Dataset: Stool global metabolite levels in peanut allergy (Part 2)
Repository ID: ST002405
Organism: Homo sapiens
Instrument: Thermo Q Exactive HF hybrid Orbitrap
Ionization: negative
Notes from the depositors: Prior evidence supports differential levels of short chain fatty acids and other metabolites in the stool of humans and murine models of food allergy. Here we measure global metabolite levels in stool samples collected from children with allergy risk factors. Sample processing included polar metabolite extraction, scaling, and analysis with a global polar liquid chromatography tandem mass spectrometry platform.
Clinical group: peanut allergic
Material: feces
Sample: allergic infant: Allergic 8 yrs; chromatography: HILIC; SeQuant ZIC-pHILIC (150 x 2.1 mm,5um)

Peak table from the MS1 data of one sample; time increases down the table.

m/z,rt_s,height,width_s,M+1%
217.0714,667,2.2e5,52,-
276.0724,667,1.5e5,84,-
212.0560,667,1.3e5,22,-
182.0454,667,8.7e4,17,-
169.0501,667,7.6e4,31,-
269.0877,667,6.7e4,38,-
177.0222,667,5.4e4,16,-
89.0384,667,5.2e4,21,-
305.1353,668,3.0e5,16,15
248.0773,668,2.4e5,19,-
229.0827,668,2.3e5,21,11
148.0431,668,5.0e4,12,-
245.0777,670,1.5e5,21,-
164.9799,670,8.4e4,14,-
269.1143,670,7.1e4,18,-
345.1409,670,6.1e4,21,-
243.0508,671,2.2e5,27,-
228.0509,671,2.1e5,15,-
113.0235,671,1.8e5,11,-
242.0126,671,1.1e5,16,-
103.0504,671,8.9e4,5,-
207.0328,671,7.6e4,15,-
292.1038,671,6.6e4,23,-
257.0777,671,4.9e4,23,-
96.9764,671,4.4e4,21,-
92.0463,672,7.6e4,14,-
272.0623,672,7.0e4,15,-
314.0879,672,7.0e4,16,-
197.0563,672,4.4e4,19,-
128.0710,672,4.4e4,47,-
187.0504,674,2.6e5,20,20
171.0294,674,2.4e5,19,-
143.0343,674,1.2e5,16,-
119.0341,674,1.2e5,18,-
285.0724,674,1.1e5,13,-
242.0668,674,1.1e5,18,-
269.0667,674,1.0e5,19,12
275.0884,674,9.1e4,15,-
357.1038,674,8.0e4,32,-
80.0107,674,7.3e4,69,-
246.0981,674,7.3e4,16,-
401.1299,674,6.7e4,16,-
156.0660,674,6.6e4,15,-
219.0871,674,6.4e4,19,-
149.0600,674,6.3e4,15,-
309.0826,674,5.8e4,8,-
160.0609,674,5.8e4,45,-
136.0398,674,5.2e4,7,-
148.0522,674,5.2e4,5,-
359.1194,674,4.9e4,12,-
244.0461,674,4.9e4,21,-
264.1087,674,4.7e4,13,-
211.0357,674,4.4e4,12,-
268.1038,674,4.3e4,11,-
247.0821,675,1.4e5,43,-
290.0880,675,1.1e5,18,-
323.0619,675,9.7e4,14,-
85.0283,675,9.5e4,11,-
239.0671,675,8.9e4,17,-
144.0659,675,8.8e4,5,-
227.1145,675,7.9e4,18,-
244.0823,675,7.3e4,20,-
311.0986,675,6.6e4,52,-
339.0929,675,5.7e4,46,-
141.0162,675,5.6e4,15,-
326.1090,675,5.5e4,12,-
253.0564,675,4.8e4,18,-
92.0204,675,4.3e4,42,-
224.0560,676,2.3e5,17,17
113.0235,676,2.0e5,10,-
71.0127,676,1.6e5,28,-
129.0550,676,7.8e4,15,-
232.0281,676,5.9e4,17,-
146.0771,676,5.6e4,10,-
149.0448,676,5.2e4,10,-
257.1255,678,1.6e5,17,16
131.0705,678,1.3e5,43,-
183.0294,678,1.3e5,18,-
188.0920,678,1.1e5,17,-
248.0233,678,1.0e5,14,-
115.0391,678,8.6e4,15,-
186.0515,678,8.4e4,15,-
174.9854,678,5.4e4,11,-
368.1196,678,5.3e4,13,-
255.0622,678,5.0e4,17,-
185.0454,678,4.9e4,12,-
296.0230,678,4.6e4,10,-
136.0398,678,4.3e4,11,-
215.1145,679,1.0e5,17,-
215.0670,679,1.0e5,28,-
102.0551,679,9.7e4,23,-
157.0500,679,5.8e4,32,-
260.1137,679,5.0e4,18,-
219.0700,679,4.9e4,18,-
98.0237,679,4.7e4,13,-
255.0508,681,1.9e5,14,13
170.0453,681,1.5e5,17,-
289.1406,681,9.5e4,18,-
186.0520,681,7.9e4,14,-
143.0343,681,7.4e4,15,-
85.0284,681,6.7e4,14,-
139.0394,681,6.1e4,20,-
90.0268,681,5.6e4,54,-
180.0589,681,4.5e4,23,-
151.0394,681,4.3e4,7,-
144.0660,682,1.9e5,14,-
96.9687,682,1.2e5,39,-
87.0077,682,6.9e4,102,-
138.0190,682,6.6e4,24,-
92.0207,682,5.3e4,34,-
166.9569,682,5.0e4,24,-
94.0286,682,4.6e4,10,-
111.0190,683,1.6e5,18,-
93.5235,683,1.2e5,10,-
101.0235,683,1.2e5,18,-
121.0286,683,1.2e5,46,-
377.1200,683,1.0e5,12,-
278.1243,683,8.5e4,17,-
300.1201,683,8.1e4,20,-
199.0243,683,7.4e4,38,-
91.0389,683,6.8e4,29,-
189.0530,683,6.7e4,13,-
89.0080,683,5.6e4,40,-
117.0184,683,4.6e4,22,-
226.0353,685,1.5e5,24,-
251.0671,685,1.0e5,16,-
253.0829,685,8.6e4,18,-
115.0391,685,8.0e4,9,-
72.0205,685,7.9e4,12,-
233.1029,685,7.4e4,21,-
155.0342,685,6.2e4,21,-
103.9980,685,4.8e4,50,-
344.0054,685,4.6e4,7,-
129.0912,685,4.4e4,39,-
180.0297,686,1.4e5,15,-
250.0930,686,1.1e5,19,-
272.1251,686,5.2e4,19,-
195.0294,686,5.0e4,15,-
90.9702,688,2.4e5,43,-
175.0243,688,1.8e5,19,-
96.9761,688,6.4e4,6,-
204.0872,688,5.9e4,16,-
219.0078,688,5.3e4,19,-
204.0510,689,2.2e5,41,10
217.0826,689,1.1e5,15,-
287.1496,689,6.0e4,17,-
167.0432,689,4.6e4,13,-
111.0191,691,1.5e5,14,-
155.0346,691,4.8e4,9,-
232.0460,692,9.6e4,19,-
125.0349,694,8.3e4,41,-
199.0606,695,1.2e5,23,-
303.0721,695,1.2e5,18,-
265.0828,695,8.8e4,19,-
94.9627,695,8.1e4,24,-
176.9971,695,7.7e4,13,-
329.0880,695,7.1e4,20,-
123.9013,695,4.7e4,20,-
260.0776,697,1.7e5,19,-
261.0284,697,1.4e5,13,-
270.0620,697,7.4e4,19,-
171.1385,697,7.0e4,36,-
153.0549,697,5.7e4,14,-
215.9933,697,4.8e4,10,-
292.0496,697,4.8e4,20,-
173.0970,697,4.3e4,11,-
300.3493,699,1.9e5,16,-
157.1226,699,1.5e5,41,-
259.0823,699,1.3e5,22,-
94.9961,699,8.0e4,13,-
177.0816,699,6.2e4,8,-
244.0457,699,5.8e4,11,-
309.1091,699,5.0e4,10,-
96.9751,699,4.9e4,19,-
89.0382,699,4.8e4,15,-
331.1402,699,4.4e4,8,-
176.0558,700,1.7e5,22,-
115.0756,700,1.7e5,8,-
95.9792,700,1.7e5,22,-
287.0771,700,1.6e5,41,-
76.9689,700,9.4e4,14,-
271.0570,700,8.3e4,8,-
262.0395,700,7.0e4,5,-
355.0882,700,6.6e4,27,-
342.0917,700,6.5e4,10,-
174.0769,700,5.6e4,15,-
77.9403,700,5.2e4,13,-
188.9619,702,1.8e5,8,-
399.1141,702,1.6e5,17,13
198.0402,702,1.5e5,8,-
273.0616,702,1.4e5,19,-
143.1071,702,1.3e5,14,-
110.9629,702,1.2e5,21,-
164.0711,702,1.0e5,39,-
274.1044,702,9.6e4,33,-
488.1625,702,7.0e4,8,-
299.9946,702,6.8e4,8,-
241.0462,702,6.8e4,20,-
246.0982,702,6.6e4,11,-
172.0609,702,6.2e4,16,-
129.0661,702,5.9e4,6,-
277.0932,702,5.6e4,16,-
139.0507,702,5.6e4,18,-
280.0204,703,2.2e5,11,-
247.0459,703,1.6e5,14,-
229.0350,703,1.4e5,27,-
196.0244,703,1.3e5,15,-
174.0594,703,1.3e5,16,-
95.9789,703,1.3e5,26,-
96.9764,703,9.6e4,6,-
201.0593,703,9.2e4,13,-
91.0390,703,8.8e4,14,-
337.0629,703,8.0e4,6,-
278.0339,703,7.6e4,6,-
174.0764,703,6.9e4,14,-
205.0713,705,2.6e5,37,-
231.0507,705,1.6e5,91,-
222.9776,705,1.5e5,11,-
435.1732,705,1.4e5,11,-
228.0510,705,1.3e5,40,-
245.0778,705,1.3e5,21,-
261.0727,705,1.1e5,14,-
129.0183,705,9.9e4,6,-
261.0612,705,8.5e4,28,-
211.0356,705,7.1e4,13,-
131.0453,705,7.0e4,13,-
159.0658,705,6.0e4,8,-
318.0829,705,5.9e4,7,-
166.0140,706,2.8e5,28,-
198.0403,706,2.2e5,6,-
217.0350,706,2.1e5,33,-
225.0511,706,2.0e5,14,-
249.0615,706,1.4e5,41,-
115.0757,706,1.3e5,21,-
131.0706,706,9.8e4,21,-
223.0279,706,9.5e4,14,-
138.0552,706,7.6e4,17,-
257.0777,706,7.5e4,10,-
331.0458,706,7.3e4,16,-
235.1701,706,6.5e4,7,-
76.9689,706,6.3e4,29,-
114.0552,708,2.4e5,87,-
145.6270,708,2.4e5,13,-
146.4647,708,2.4e5,15,-
251.0769,708,1.5e5,28,-
224.0674,708,9.5e4,12,-
145.6601,708,7.8e4,13,-
146.4315,708,7.6e4,15,-
122.0239,708,6.2e4,12,-
342.1305,708,5.3e4,14,-
145.0502,708,5.2e4,15,-
102.0363,708,4.9e4,10,-
110.9635,710,7.6e4,12,-
94.9629,710,6.9e4,25,-
235.0455,710,6.2e4,13,-
291.0721,710,5.3e4,23,-
169.0308,710,4.8e4,12,-
159.0293,711,2.5e5,23,-
246.0616,711,1.7e5,38,-
202.0029,711,1.4e5,20,-
261.0618,711,1.3e5,12,-
274.0568,711,1.1e5,16,-
171.0293,711,1.0e5,11,-
243.0618,711,1.0e5,22,-
185.9942,711,8.3e4,13,-
300.0718,711,7.0e4,14,-
98.0235,711,6.1e4,8,-
186.0873,711,5.6e4,21,-
89.0081,711,5.4e4,17,-
264.0183,711,5.3e4,5,-
157.0135,711,5.3e4,15,-
279.0916,711,5.1e4,15,-
124.0393,711,4.9e4,29,-
171.0407,711,4.3e4,15,-
101.0599,712,2.1e5,34,-
286.0027,712,1.4e5,22,-
101.0235,712,1.1e5,26,-
130.0502,712,1.1e5,16,-
115.0390,712,8.5e4,12,-
202.0715,712,7.6e4,13,-
231.0176,712,6.1e4,10,-
271.0935,712,6.1e4,9,-
98.9659,712,5.4e4,10,-
169.0501,712,5.1e4,16,-
142.0502,713,1.5e5,16,-
174.0812,713,1.2e5,10,-
320.1350,713,7.1e4,9,-
90.0266,713,6.0e4,30,-
129.0186,713,5.5e4,7,-
193.0172,713,5.3e4,17,-
165.0402,713,4.6e4,16,-
343.9947,715,6.8e4,11,-
129.0913,715,5.3e4,14,-
135.0444,715,4.8e4,14,-
181.0138,716,2.4e5,20,-
245.0664,716,2.1e5,15,-
267.0722,716,2.0e5,19,-
213.0402,716,1.4e5,18,-
113.0236,716,1.1e5,15,-
196.0249,716,1.0e5,15,-
275.0883,716,8.9e4,19,-
263.0773,716,8.4e4,39,-
185.0450,716,7.7e4,20,-
91.0389,716,6.2e4,11,-
179.0441,716,5.2e4,7,-
388.1729,716,5.1e4,15,-
285.0614,716,4.8e4,7,-
160.0609,718,2.0e5,15,-
131.0075,718,1.8e5,16,-
301.0653,718,1.3e5,12,-
229.0712,718,7.1e4,12,-
115.0027,718,7.0e4,9,-
174.9854,718,5.4e4,8,-
132.0018,719,2.4e5,13,-
265.0564,719,2.0e5,17,6
290.0882,719,2.0e5,16,-
125.0348,719,7.8e4,17,-
89.0081,719,5.4e4,64,-
118.0502,719,5.1e4,8,-
116.0480,719,4.8e4,15,-
146.9966,720,3.0e5,8,-
231.0618,720,1.3e5,27,-
173.0449,720,1.1e5,19,-
129.0550,720,8.0e4,49,-
175.0608,720,6.0e4,7,-
295.0671,720,4.5e4,11,-
147.0607,722,3.2e5,13,-
154.0115,722,2.8e5,12,-
218.0126,722,1.4e5,13,-
287.0495,722,8.6e4,10,-
216.0122,722,6.8e4,10,-
75.0076,722,6.4e4,17,-
147.0619,723,2.9e5,11,-
103.0392,723,1.6e5,12,-
115.0029,723,8.0e4,9,-
143.0342,723,6.3e4,20,-
259.0460,723,6.3e4,27,-
156.0296,723,5.8e4,12,-
474.1463,723,5.8e4,9,-
122.0240,723,5.3e4,13,-
308.0987,723,4.7e4,12,-
189.0400,724,2.9e5,19,-
227.0228,724,2.6e5,15,-
163.0065,724,2.5e5,20,-
249.0978,724,8.4e4,24,-
354.9937,724,7.2e4,13,-
212.0560,724,6.6e4,16,-
264.0724,724,4.9e4,21,-
356.9926,724,4.8e4,13,-
90.9846,724,4.6e4,15,-
309.0830,724,4.6e4,8,-
98.0238,724,4.4e4,19,-
271.0459,726,1.9e5,12,-
243.0509,726,1.9e5,19,15
297.0978,726,1.7e5,12,15
201.0512,726,1.7e5,12,-
203.0015,726,1.6e5,15,-
352.9968,726,1.3e5,14,-
193.0349,726,8.3e4,22,-
168.0297,726,8.3e4,12,-
244.0462,726,6.6e4,16,-
175.9942,726,6.5e4,11,-
232.0825,726,5.6e4,12,-
171.0059,726,4.8e4,12,-
190.0715,726,4.7e4,9,-
117.0743,726,4.5e4,11,-
111.0191,727,1.3e5,33,-
125.0349,727,5.9e4,11,-
90.9851,727,4.7e4,9,-
101.0235,728,9.1e4,15,-
239.0558,728,8.8e4,15,-
108.0414,728,8.4e4,9,-
214.0482,728,5.8e4,16,-
188.9859,729,1.0e5,12,-
162.0485,729,6.4e4,6,-
167.0345,729,5.0e4,15,-
90.9703,731,2.5e5,26,-
190.0353,731,1.3e5,11,-
248.0233,731,1.3e5,21,-
264.0512,731,6.9e4,14,-
108.0415,731,6.2e4,16,-
167.0344,732,5.5e4,15,-
224.0232,732,5.3e4,16,-
121.0288,734,1.1e5,21,-
237.0836,734,4.7e4,9,-
91.0389,735,5.3e4,19,-
219.0506,736,2.6e5,59,-
93.0336,736,1.6e5,18,-
218.0857,736,5.7e4,15,-
222.0767,736,5.6e4,10,-
193.0172,736,4.6e4,15,-
174.1288,738,1.1e5,10,-
93.0003,738,6.1e4,19,-
89.0383,738,5.0e4,25,-
273.0381,738,4.7e4,13,-
115.0756,739,1.3e5,21,-
260.0233,739,7.5e4,17,-
175.0847,739,6.4e4,14,-
322.1253,739,4.9e4,9,-
128.0709,739,4.6e4,12,-
